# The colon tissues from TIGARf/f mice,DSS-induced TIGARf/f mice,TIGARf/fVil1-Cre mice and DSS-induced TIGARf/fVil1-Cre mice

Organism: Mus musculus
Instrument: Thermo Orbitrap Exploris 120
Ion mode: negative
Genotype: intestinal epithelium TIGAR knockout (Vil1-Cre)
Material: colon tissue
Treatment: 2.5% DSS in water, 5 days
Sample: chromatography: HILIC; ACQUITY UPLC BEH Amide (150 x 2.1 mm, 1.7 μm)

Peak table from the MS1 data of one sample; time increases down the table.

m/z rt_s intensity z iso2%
890.5907 152 9.8e5 1 -
889.5793 152 4.6e5 - -
79.9574 152 4.6e5 - -
271.9404 152 3.1e5 - -
463.0122 152 3.0e5 - -
283.0286 152 2.6e5 - -
212.0235 152 2.1e5 - -
873.5796 152 1.8e5 1 -
346.1138 152 1.7e5 - -
169.0408 152 1.7e5 - -
363.0370 152 1.7e5 - -
409.1096 152 7.7e5 - -
80.9652 152 7.4e5 - -
381.0088 152 5.5e5 - -
316.9789 152 2.6e5 - -
299.0062 152 1.2e6 1 -
304.0940 152 8.6e5 1 -
305.0231 152 6.4e5 - -
852.6136 152 5.9e5 - -
850.5939 152 5.0e5 - -
387.0257 152 3.6e5 - -
169.8777 152 2.6e5 - -
382.0906 152 2.3e5 - -
411.3174 152 1.7e5 - -
875.5935 152 1.7e5 - -
975.6138 152 1.6e5 - -
317.9765 153 2.8e5 - -
970.5784 153 2.4e5 1 -
972.5934 153 2.2e5 - -
229.9299 153 1.8e5 - -
303.0253 153 1.8e5 - -
888.5758 153 8.4e5 - -
892.6062 153 9.8e5 - -
948.5931 153 6.4e5 - -
146.0459 153 2.2e5 - -
894.6198 154 3.4e5 1 22
951.6165 154 2.0e5 - -
947.5827 154 4.0e5 - -
949.6011 154 3.0e5 - -
319.0533 154 2.1e5 - -
409.2730 155 4.3e5 - -
950.6093 155 4.0e5 - -
946.5788 155 7.1e5 - -
869.5631 156 5.2e5 - -
867.5484 156 6.3e5 - -
862.5597 156 4.3e5 1 -
840.5326 156 3.2e5 - -
96.0648 156 2.1e5 - -
445.1135 156 2.1e5 - -
849.5762 157 6.2e5 - -
851.5956 157 5.6e5 - -
842.5396 157 2.9e5 - -
187.1340 157 2.8e5 - -
236.9775 157 2.2e5 - -
847.5604 157 7.8e5 1 -
826.5967 157 5.1e5 - -
257.1395 157 2.0e5 - -
172.0404 158 3.6e5 - -
162.0561 158 1.7e5 - -
870.5673 158 2.8e5 - -
135.0451 158 8.6e5 - -
854.5843 158 2.3e5 - -
244.9653 159 5.0e5 - -
871.5783 159 4.4e5 - -
855.5895 159 1.9e5 - -
938.5524 159 1.9e5 1 -
923.5831 160 7.6e5 - -
870.6160 160 5.3e5 1 -
841.5356 160 4.1e5 - -
190.0874 160 3.2e5 - -
816.5309 160 9.4e5 - -
93.3981 160 5.6e5 - -
925.5483 160 3.5e5 1 -
223.0283 160 3.3e5 - -
93.5096 160 2.7e5 - -
180.8130 160 2.3e5 - -
916.6069 160 2.1e5 1 -
268.7395 160 1.7e5 - -
215.8248 160 1.6e5 - -
171.0564 160 7.9e5 - -
176.8174 160 3.2e5 - -
266.7407 160 2.2e5 - -
174.0560 160 2.1e5 - -
260.8300 160 1.6e5 - -
262.8274 160 1.6e5 - -
89.0244 160 9.5e5 - -
214.7831 160 3.2e5 - -
827.5577 160 3.0e5 - -
224.7629 160 3.0e5 - -
260.7304 160 2.3e5 - -
860.4800 160 2.2e5 1 79
1004.5826 160 2.1e5 - -
258.7329 160 2.0e5 - -
211.8271 160 1.8e5 - -
218.7784 160 1.6e5 - -
178.8152 161 4.9e5 - -
213.8258 161 2.6e5 - -
212.7858 161 1.8e5 - -
828.6122 161 1.8e5 1 -
220.7668 161 1.7e5 - -
178.8441 161 1.7e5 - -
113.0244 161 9.7e5 - -
222.7648 161 3.6e5 - -
216.7806 161 2.9e5 - -
234.0772 161 2.0e5 - -
87.0087 161 1.1e6 - -
86.0247 161 5.2e5 - -
826.5609 161 3.8e5 - -
91.0553 161 1.6e5 - -
998.5644 162 2.0e5 1 -
898.5342 162 1.9e5 - -
920.5632 162 2.2e5 - -
836.5444 162 3.2e5 1 -
115.0401 162 5.0e5 - -
928.5239 162 1.6e5 - -
217.0482 163 3.5e5 - -
246.0884 163 1.7e5 - -
184.0615 163 4.6e5 - -
287.9943 163 1.3e6 - -
798.5651 163 1.5e5 - -
263.0440 164 4.0e5 - -
87.0087 164 1.3e6 - -
211.0360 164 2.8e5 - -
144.0455 164 6.4e5 - -
288.9957 164 2.3e5 - -
209.1044 164 2.2e5 - -
256.9973 164 6.7e5 - -
172.0880 164 3.2e5 - -
79.9573 164 3.1e5 - -
228.1605 164 3.0e5 - -
93.6221 164 2.2e5 - -
319.0534 164 1.9e5 - -
123.0564 164 1.8e5 - -
927.5654 164 1.6e5 - -
240.9696 165 1.4e6 - -
845.5628 165 9.5e5 - -
242.9665 165 8.2e5 - -
445.1136 165 1.6e5 - -
924.5931 165 7.8e5 1 -
802.5974 165 2.1e5 - -
825.5771 165 1.1e6 - -
812.5442 165 9.9e5 - -
141.0670 166 3.7e5 - -
845.6094 166 5.6e5 - -
813.5470 166 4.9e5 - -
846.5670 166 4.6e5 - -
828.5698 166 3.8e5 1 -
206.9390 166 4.9e5 - -
179.9645 166 2.0e5 - -
830.5869 166 1.7e5 - -
202.0623 167 3.1e5 - -
790.5152 167 2.7e5 - -
815.5186 167 1.8e5 - -
236.1053 167 1.7e5 - -
827.5990 167 2.8e5 - -
797.5449 168 4.6e5 - -
245.0761 168 2.0e5 - -
800.5662 168 5.2e5 - -
255.1238 168 1.9e5 - -
499.3579 168 1.8e5 - -
818.5379 169 5.8e5 - -
90.7314 169 3.2e5 - -
200.0928 169 2.6e5 - -
442.2912 169 2.2e5 - -
253.1445 169 6.5e5 1 -
470.3233 169 4.2e5 - -
898.5792 169 8.5e5 1 -
498.3546 169 6.0e5 - -
896.5633 169 4.0e5 - -
156.1030 169 3.6e5 - -
269.1395 170 2.8e5 - -
820.5984 170 2.1e5 - -
205.0618 170 3.0e5 - -
770.5130 170 2.1e5 - -
799.5608 170 1.2e6 - -
817.5339 170 7.5e5 - -
801.5786 170 3.4e5 - -
798.5501 170 2.2e5 - -
787.5317 170 1.6e5 - -
819.5488 170 1.2e6 1 -
209.1547 170 6.1e5 - -
804.5722 170 2.1e5 - -
901.5514 170 2.1e5 - -
114.0278 170 1.9e5 - -
802.5554 171 3.9e5 1 -
268.0979 171 2.3e5 - -
894.5528 171 1.6e5 - -
98.0248 171 2.0e5 - -
786.5296 171 3.4e5 - -
170.0459 171 2.8e5 - -
776.5830 171 1.7e5 - -
213.0517 172 1.0e6 1 -
746.5129 172 7.1e5 1 -
912.5789 172 2.2e5 1 -
99.0087 172 1.7e5 - -
846.6146 172 1.6e5 - -
791.5633 172 1.3e6 - -
789.5488 172 7.7e5 - -
112.9856 172 5.2e5 - -
791.5186 172 3.5e5 - -
